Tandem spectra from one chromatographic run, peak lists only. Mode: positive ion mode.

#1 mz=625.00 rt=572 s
84.960:4
133.087:7
201.047:7
264.233:9
270.223:4
276.233:9
279.095:8
282.223:7
296.239:6
314.286:7
319.224:4
351.131:17
357.148:32
358.152:5
361.236:19
362.240:4
451.232:12
453.247:4
457.221:12
489.341:29
490.343:7
533.367:100
534.370:26
535.373:5
539.284:6
549.340:6
577.393:5
611.304:4

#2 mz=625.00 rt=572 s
84.960:5
133.088:7
201.047:8
264.232:10
270.222:4
276.233:9
279.094:8
282.223:6
294.223:4
296.238:7
314.285:6
319.224:4
326.285:4
351.131:15
357.148:28
358.151:5
361.235:14
451.231:14
453.247:4
457.221:13
489.340:22
490.345:5
533.367:100
534.369:27
535.374:5
539.283:7
549.340:6
577.392:13

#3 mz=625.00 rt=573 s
84.960:6
133.087:8
201.047:10
244.113:7
264.232:11
270.223:5
276.233:11
279.095:9
282.223:6
294.223:5
296.237:6
314.285:8
351.131:15
357.148:29
361.235:9
381.189:5
417.166:5
451.231:18
457.221:13
489.340:17
507.295:6
533.367:100
534.369:26
535.372:5
539.284:9
549.341:6
577.393:34
578.396:10

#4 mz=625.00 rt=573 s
84.960:7
133.087:10
201.047:14
244.113:13
264.176:7
264.233:14
276.233:14
279.094:13
282.223:8
296.238:9
314.285:10
316.300:7
326.285:7
335.126:13
351.131:15
357.148:32
381.188:13
417.166:14
451.231:26
457.221:14
489.340:13
507.295:11
533.367:100
534.369:27
539.283:16
549.340:6
577.394:77
578.396:23

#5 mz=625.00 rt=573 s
84.960:7
91.055:9
133.087:9
201.048:11
244.113:15
264.176:7
264.233:12
276.233:12
279.094:11
282.223:7
296.238:9
314.285:9
335.127:19
351.132:11
357.148:26
381.189:18
415.212:8
417.166:20
419.165:7
451.231:22
457.221:10
507.295:10
533.367:63
534.370:17
539.284:16
577.393:100
578.396:30
593.368:8

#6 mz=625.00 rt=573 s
91.055:8
133.087:7
201.047:8
244.113:14
264.176:6
264.234:9
276.233:9
279.094:8
282.222:6
296.238:6
314.285:7
335.127:20
351.131:8
357.148:16
381.189:20
405.262:12
415.210:10
417.166:21
419.164:7
451.232:18
507.295:7
533.367:37
534.368:11
539.283:14
577.393:100
578.396:29
593.366:7
621.419:8

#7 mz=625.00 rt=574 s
91.055:8
133.087:8
201.047:8
244.113:15
264.176:5
264.233:9
276.233:9
279.094:8
282.222:7
296.237:6
314.285:7
335.127:23
351.131:6
357.148:14
381.189:23
405.262:24
415.211:15
417.166:25
419.164:9
451.231:21
533.367:26
534.369:6
539.283:12
577.393:100
578.396:29
579.399:6
593.366:7
621.419:16

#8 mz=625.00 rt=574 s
91.055:10
133.087:9
201.048:9
244.113:18
264.176:6
264.233:9
276.233:10
279.094:9
282.223:9
311.295:14
314.285:8
335.127:24
357.148:13
381.189:25
405.262:47
406.265:10
415.211:22
417.166:27
419.165:9
451.232:28
515.263:8
533.367:20
539.283:14
577.393:100
578.396:29
593.367:7
621.420:37
622.422:12

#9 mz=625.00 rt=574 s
91.055:10
133.087:11
201.047:11
244.113:19
264.233:13
276.233:14
279.095:11
282.223:14
311.295:61
312.297:13
314.285:10
335.126:24
357.149:15
381.189:26
405.262:94
406.265:20
415.211:29
417.166:29
419.164:10
430.390:19
451.231:43
515.263:20
533.367:17
539.284:16
577.393:100
578.396:29
621.420:79
622.423:25

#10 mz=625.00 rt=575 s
133.088:8
201.047:9
244.113:12
264.233:9
276.233:10
279.095:8
282.223:12
296.238:7
311.295:100
312.298:21
314.285:8
335.127:12
357.148:10
381.189:12
405.262:82
406.266:18
415.210:19
417.166:13
430.390:30
431.393:8
451.232:34
452.235:7
515.263:21
539.284:10
577.393:56
578.396:16
621.420:83
622.423:27

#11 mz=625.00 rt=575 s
133.087:5
201.047:6
244.114:6
264.233:6
276.233:7
279.094:5
282.222:9
296.238:5
311.295:100
312.298:21
314.285:5
357.148:6
381.189:4
405.262:52
406.266:12
415.210:10
417.166:5
427.210:8
430.390:33
431.393:9
451.232:21
515.263:17
539.284:6
551.319:5
577.394:25
578.394:8
621.419:65
622.422:20

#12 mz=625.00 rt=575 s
133.087:5
201.047:5
260.144:5
264.232:5
276.233:5
279.095:5
282.223:8
296.238:4
311.295:100
312.298:21
314.286:4
319.224:4
357.148:4
405.262:38
406.266:9
415.211:6
427.210:14
430.390:32
431.393:8
451.231:15
515.262:15
516.267:4
539.283:5
551.320:5
577.393:15
578.393:5
621.420:55
622.423:18

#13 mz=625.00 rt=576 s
133.088:5
201.048:6
246.128:6
260.145:8
264.233:6
276.233:6
279.095:5
282.223:10
296.238:4
311.296:100
312.298:22
314.285:5
319.223:4
405.262:28
406.266:6
415.211:4
421.234:6
427.210:30
428.213:7
430.391:34
431.394:9
451.232:12
515.263:14
539.285:6
551.321:5
577.394:12
621.420:52
622.423:16

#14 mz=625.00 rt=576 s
133.088:7
201.047:7
246.129:12
260.145:14
264.233:8
276.234:8
279.095:8
282.222:14
284.238:6
296.238:6
311.296:100
312.298:22
314.285:7
319.225:6
405.262:22
415.210:6
421.233:21
427.210:77
428.213:18
430.390:33
431.394:9
449.289:7
451.232:10
515.263:15
539.284:8
577.393:10
621.420:56
622.423:17

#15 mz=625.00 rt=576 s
133.087:6
201.048:7
246.129:11
260.144:12
264.233:7
276.233:7
279.094:7
281.155:6
282.222:13
296.237:6
311.295:53
312.298:10
314.285:6
319.224:5
321.144:8
405.263:10
415.210:7
421.234:37
422.238:7
427.210:100
428.214:24
430.390:16
449.288:16
451.232:7
515.263:9
539.284:7
621.419:34
622.422:11

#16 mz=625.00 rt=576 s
133.088:5
146.982:6
201.048:5
246.128:10
260.145:11
264.234:6
276.233:5
279.094:5
281.155:5
282.222:9
311.295:22
314.285:4
321.145:11
341.176:5
394.330:6
415.210:8
421.233:51
422.237:9
427.210:100
428.213:24
430.390:7
449.288:27
450.291:6
451.231:5
515.263:8
539.283:6
621.420:19
622.421:6

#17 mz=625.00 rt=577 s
133.087:4
146.982:8
201.047:4
246.129:8
260.144:9
264.233:5
276.233:5
279.094:4
281.155:5
282.223:9
311.296:10
314.285:4
319.224:4
321.144:15
341.177:4
394.330:9
415.211:11
421.233:67
422.237:12
427.210:100
428.213:24
429.219:4
449.288:43
450.292:11
451.231:6
515.263:8
539.284:6
621.420:11

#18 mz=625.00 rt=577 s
133.087:4
146.982:10
201.047:4
221.055:5
246.128:8
260.143:8
264.233:5
276.233:5
279.094:5
281.155:5
282.222:9
311.295:5
314.285:4
321.144:18
394.330:12
415.210:15
421.233:80
422.236:15
427.210:100
428.213:23
429.219:4
449.288:65
450.292:16
451.231:7
515.262:10
539.283:6
621.420:8
623.306:4

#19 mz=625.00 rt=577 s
133.087:5
146.982:11
201.047:6
221.056:5
246.128:7
260.144:8
264.234:6
276.233:6
279.094:6
282.222:10
296.239:4
314.286:5
321.145:20
394.330:15
415.210:23
416.213:5
421.233:92
422.237:16
427.210:100
428.214:24
429.219:5
449.288:90
450.292:22
451.231:9
515.263:14
539.284:7
621.418:5
623.305:4

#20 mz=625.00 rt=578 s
133.087:5
146.982:10
201.047:6
221.055:5
246.129:5
260.144:6
264.233:6
276.233:6
279.095:6
282.223:11
284.237:5
296.237:4
314.286:5
321.144:19
394.330:14
415.210:30
416.213:7
421.233:84
422.237:15
427.210:92
428.214:21
449.288:100
450.292:25
451.231:11
513.248:6
515.262:15
539.284:8
623.307:4

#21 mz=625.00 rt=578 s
133.087:7
146.983:9
201.048:8
260.145:6
264.233:7
276.233:8
279.094:7
281.154:6
282.223:12
284.238:6
296.238:6
314.285:7
321.145:16
360.363:9
394.329:12
415.210:40
416.213:9
421.233:74
422.237:13
427.210:99
428.213:24
449.288:100
450.292:25
451.232:15
493.314:12
513.246:8
515.262:16
539.283:10

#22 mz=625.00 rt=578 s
91.055:9
201.048:9
264.234:8
268.300:8
276.234:8
279.095:8
281.154:6
282.223:11
301.143:8
314.285:7
321.144:8
360.363:27
371.164:7
394.331:8
415.210:35
416.215:8
421.234:41
422.237:7
427.210:100
428.214:23
449.288:66
450.291:15
451.231:15
493.314:30
494.318:7
513.248:10
515.263:12
539.284:10

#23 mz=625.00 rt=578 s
91.055:12
201.047:7
258.129:7
264.233:7
268.301:16
276.233:7
279.094:7
281.154:7
282.222:9
284.237:5
301.142:11
314.286:6
360.363:53
361.367:13
371.164:6
415.210:24
416.214:5
421.233:16
427.210:100
428.213:24
449.288:32
450.292:8
451.231:11
493.314:54
494.318:14
513.247:8
515.263:7
539.284:8

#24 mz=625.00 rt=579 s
91.055:14
133.087:4
201.047:6
258.128:8
264.233:5
268.301:22
276.233:6
279.095:5
281.154:7
282.223:7
284.238:5
301.142:13
314.285:5
341.175:5
360.363:65
361.367:17
371.164:5
415.210:14
421.233:6
427.210:100
428.213:24
429.219:4
449.289:12
451.231:7
493.315:79
494.318:21
513.248:6
539.284:7

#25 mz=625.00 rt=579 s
91.055:13
133.087:4
201.047:5
258.129:8
264.233:4
268.301:21
269.304:4
276.234:5
279.095:5
281.154:5
282.222:5
284.237:4
301.142:13
314.284:4
341.176:4
360.363:64
361.367:17
371.164:5
415.210:7
427.210:100
428.213:23
449.288:4
451.231:4
493.315:98
494.318:25
495.320:4
513.247:4
539.284:7

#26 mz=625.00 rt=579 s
91.055:10
133.087:3
201.048:4
232.113:3
258.128:7
264.233:4
268.301:16
276.233:4
279.094:4
281.153:4
282.222:4
284.237:3
301.142:11
314.285:3
341.176:4
360.363:50
361.367:12
371.163:5
410.256:3
415.210:4
427.210:98
428.213:23
429.217:4
493.314:100
494.318:26
495.321:4
537.340:7
539.283:8

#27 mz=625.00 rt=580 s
91.055:7
133.087:4
201.047:5
232.114:4
258.129:7
264.233:4
268.301:12
276.233:4
279.095:4
281.154:4
282.223:4
301.143:10
314.285:4
341.175:4
360.364:37
361.366:10
371.164:5
427.210:100
428.214:24
429.217:4
432.271:4
493.315:100
494.318:26
495.322:4
515.262:5
537.341:18
538.344:5
539.284:10

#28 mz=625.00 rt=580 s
84.960:3
91.055:6
133.087:5
201.048:5
232.115:4
258.129:7
264.176:4
264.234:4
268.301:8
276.234:5
279.094:5
282.222:4
301.142:9
314.284:4
360.364:26
361.367:7
371.164:6
415.210:4
427.210:100
428.213:23
429.219:4
432.270:6
493.315:90
494.319:23
515.263:9
537.341:43
538.345:13
539.285:12

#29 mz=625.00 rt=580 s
133.087:7
201.047:6
258.129:7
264.176:5
264.234:5
268.300:5
276.233:6
279.094:7
282.222:5
301.142:10
314.286:5
360.363:19
371.163:7
415.211:6
427.210:100
428.214:23
429.220:5
432.270:8
454.282:6
493.315:76
494.317:20
515.263:19
516.266:5
537.341:96
538.345:28
539.284:18
539.346:5
553.314:6

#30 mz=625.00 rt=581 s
133.087:5
201.047:4
258.129:3
264.233:4
276.233:4
277.219:3
279.094:4
282.222:3
301.142:9
360.364:7
371.163:5
415.210:5
427.210:49
428.214:11
432.271:5
454.283:6
493.315:30
494.318:7
515.263:19
515.360:4
516.266:5
537.341:100
538.344:28
539.285:13
539.347:5
540.287:4
553.315:6
581.367:6

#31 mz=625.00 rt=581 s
133.087:4
201.047:4
264.233:3
276.233:3
279.095:3
282.223:3
301.142:9
360.363:3
371.163:4
415.211:4
427.210:27
428.214:6
432.270:3
454.283:6
476.296:4
493.315:11
515.263:21
515.359:5
516.266:6
537.341:100
537.575:3
538.344:28
539.284:10
539.345:5
540.288:3
553.315:6
581.367:13
582.371:4

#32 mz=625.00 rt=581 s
133.087:5
149.024:4
201.047:3
264.233:3
276.233:3
277.219:4
279.095:3
282.222:3
301.142:11
312.363:3
371.164:4
383.205:4
415.209:4
427.210:22
428.214:5
454.282:6
476.297:5
493.314:5
515.263:25
515.359:4
516.266:6
537.341:100
538.345:29
539.284:10
539.347:5
553.315:6
581.367:29
582.370:9

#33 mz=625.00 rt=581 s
133.087:7
149.024:5
277.218:5
279.094:4
282.223:4
301.142:13
312.363:8
371.164:5
383.204:11
415.210:4
427.210:29
428.213:7
454.282:6
476.296:8
498.310:4
515.263:28
515.359:5
516.266:8
537.341:100
538.344:29
539.284:13
539.347:5
553.315:6
559.385:4
581.367:66
582.371:21
583.374:4
597.341:6

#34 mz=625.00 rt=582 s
133.087:7
149.024:4
201.047:4
277.219:6
279.095:4
301.142:12
312.363:14
327.142:4
371.163:4
383.205:27
384.208:5
427.210:35
428.213:8
454.283:5
476.297:9
498.309:6
515.262:24
516.266:7
537.341:66
538.344:18
539.284:12
553.315:4
559.385:6
576.412:5
581.367:100
582.370:31
583.374:6
597.341:9

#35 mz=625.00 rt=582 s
133.087:6
201.047:3
277.218:5
279.094:3
282.223:3
301.142:7
312.364:13
327.143:7
371.163:3
383.205:46
384.209:9
427.210:35
428.213:8
476.296:6
498.311:6
498.812:3
515.263:15
516.266:4
537.341:30
538.344:8
539.284:9
559.385:6
576.412:5
581.367:100
581.611:3
582.371:31
583.373:6
597.341:9

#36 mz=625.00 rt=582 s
133.087:6
201.048:3
277.218:5
281.138:3
301.142:3
312.363:12
327.142:13
371.163:3
383.205:89
384.208:17
427.210:37
428.214:8
476.296:4
498.308:6
498.812:3
515.262:13
516.267:3
520.323:4
537.340:14
538.345:4
539.283:8
559.385:6
576.412:6
581.367:100
581.611:3
582.370:32
583.372:7
597.341:9

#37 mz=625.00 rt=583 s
129.019:2
133.087:4
267.122:4
277.218:4
281.139:4
311.296:2
312.364:8
327.143:14
383.206:100
383.403:4
384.208:23
385.211:3
427.210:24
428.214:6
498.310:4
515.263:9
516.266:2
520.323:3
537.341:4
539.285:5
559.386:4
576.413:3
581.367:62
582.371:19
583.373:4
597.342:6
603.412:2
620.439:3

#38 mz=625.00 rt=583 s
129.019:3
133.087:3
267.122:5
277.218:2
281.138:4
311.296:2
312.364:4
327.143:15
328.145:2
383.205:100
384.209:18
385.210:2
427.210:14
428.214:3
498.310:2
515.263:6
516.265:2
520.322:3
539.285:3
542.335:2
559.385:2
576.412:2
581.367:32
582.370:10
583.372:2
597.341:3
603.412:2
620.438:3

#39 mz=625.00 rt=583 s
129.019:2
133.086:2
185.082:1
267.122:4
277.218:1
281.052:1
281.137:3
312.364:2
327.142:11
328.146:2
383.205:100
384.209:19
385.210:2
427.210:5
428.214:1
515.263:3
520.322:1
539.284:1
542.336:1
581.367:11
582.371:3
597.342:1
603.411:1
620.438:2

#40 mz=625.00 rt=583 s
129.019:2
133.087:1
267.121:4
281.052:1
281.137:2
327.142:9
328.146:1
383.205:100
384.208:17
385.211:3
427.210:2
515.263:1
581.367:4
582.370:1
620.438:1

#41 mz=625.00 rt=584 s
129.019:2
267.121:3
281.053:1
281.137:2
327.143:8
328.146:1
383.205:100
384.208:18
385.211:2
581.367:1

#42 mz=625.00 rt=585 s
129.019:1
228.233:10
229.236:2
267.121:2
281.136:1
327.142:4
383.205:100
384.208:18
385.212:3

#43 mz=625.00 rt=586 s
88.076:1
102.092:1
129.019:1
133.086:1
228.233:15
229.236:2
267.121:2
281.137:1
327.142:4
383.204:100
384.208:16
385.208:2
515.262:1
539.283:1

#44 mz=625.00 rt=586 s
88.076:4
89.060:2
102.092:3
129.018:2
133.086:5
177.113:3
201.048:2
228.233:51
229.237:8
264.175:2
267.122:4
277.218:3
279.095:2
281.138:2
282.223:2
302.285:3
327.142:8
371.164:4
383.205:100
383.403:4
384.208:21
385.210:3
399.180:4
412.245:2
427.211:2
515.263:4
539.284:4
623.306:3

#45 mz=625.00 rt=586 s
88.076:5
89.060:4
102.092:5
133.086:10
177.113:5
201.047:4
228.233:74
229.236:12
264.176:4
276.234:3
277.218:6
279.095:5
282.223:5
302.285:4
314.285:3
321.242:3
327.143:7
371.163:8
383.205:100
384.208:18
399.180:10
412.243:5
427.210:5
434.256:4
515.263:8
539.284:6
601.299:5
623.304:6

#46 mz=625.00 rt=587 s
89.060:8
133.087:20
177.113:11
201.047:11
228.233:100
229.237:13
276.233:7
277.217:12
278.248:7
279.094:12
282.223:11
302.284:7
314.284:7
321.242:8
327.143:7
371.164:19
383.205:93
384.209:17
399.180:28
412.243:17
412.744:8
427.210:13
434.257:18
434.758:8
515.262:19
539.283:13
601.301:11
623.305:13

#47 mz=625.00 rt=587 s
84.961:14
133.087:40
177.112:20
201.047:22
228.233:100
229.236:15
264.176:14
276.232:15
277.219:23
278.248:14
279.095:26
282.222:23
314.285:15
321.242:15
371.164:38
383.204:85
384.208:16
399.179:56
412.243:38
412.744:18
427.209:24
434.256:59
434.758:28
456.270:25
515.263:43
539.284:24
601.300:22
623.305:26

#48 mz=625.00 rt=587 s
84.960:18
133.086:36
177.113:20
201.048:28
228.233:52
264.175:17
276.232:18
277.218:23
279.095:31
282.222:29
284.238:15
314.285:20
365.147:15
371.164:46
383.205:63
399.179:76
412.243:45
412.744:18
427.210:29
434.256:100
434.757:45
456.270:58
456.772:29
515.262:61
516.266:17
539.283:26
601.299:24
623.304:31

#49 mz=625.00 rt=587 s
84.960:15
133.087:29
177.113:16
201.047:25
228.233:18
276.233:15
277.217:15
279.094:26
282.222:22
284.238:15
314.285:16
353.211:14
371.163:40
383.205:41
399.179:68
412.244:29
427.211:24
434.257:100
434.758:47
456.270:75
456.771:37
478.285:26
513.248:14
515.263:69
516.266:18
539.283:21
601.300:19
623.305:29

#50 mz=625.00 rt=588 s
84.960:13
133.087:20
201.047:23
268.207:13
276.232:13
278.248:13
279.094:21
282.222:19
284.237:15
314.285:16
353.211:16
371.164:37
383.205:30
399.179:57
412.243:15
427.210:19
434.256:76
434.757:39
456.270:100
456.770:50
457.274:14
478.282:41
478.784:20
515.262:69
516.265:16
539.284:18
601.300:14
623.305:28

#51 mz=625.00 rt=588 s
133.086:16
201.047:20
264.175:11
268.206:11
278.248:11
279.094:22
282.222:18
284.238:14
314.285:13
353.211:15
365.147:11
371.164:31
383.205:23
399.180:47
427.210:14
434.257:51
434.757:22
456.270:100
456.771:48
457.272:14
478.283:54
478.784:29
500.295:18
515.262:61
516.267:17
539.284:18
601.302:13
623.305:24

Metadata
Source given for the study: cover crops
Material: root exudate
Setting: hydroponic
Method: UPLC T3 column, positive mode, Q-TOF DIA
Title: CoverCrop RootExudates LCMS/MS DIA
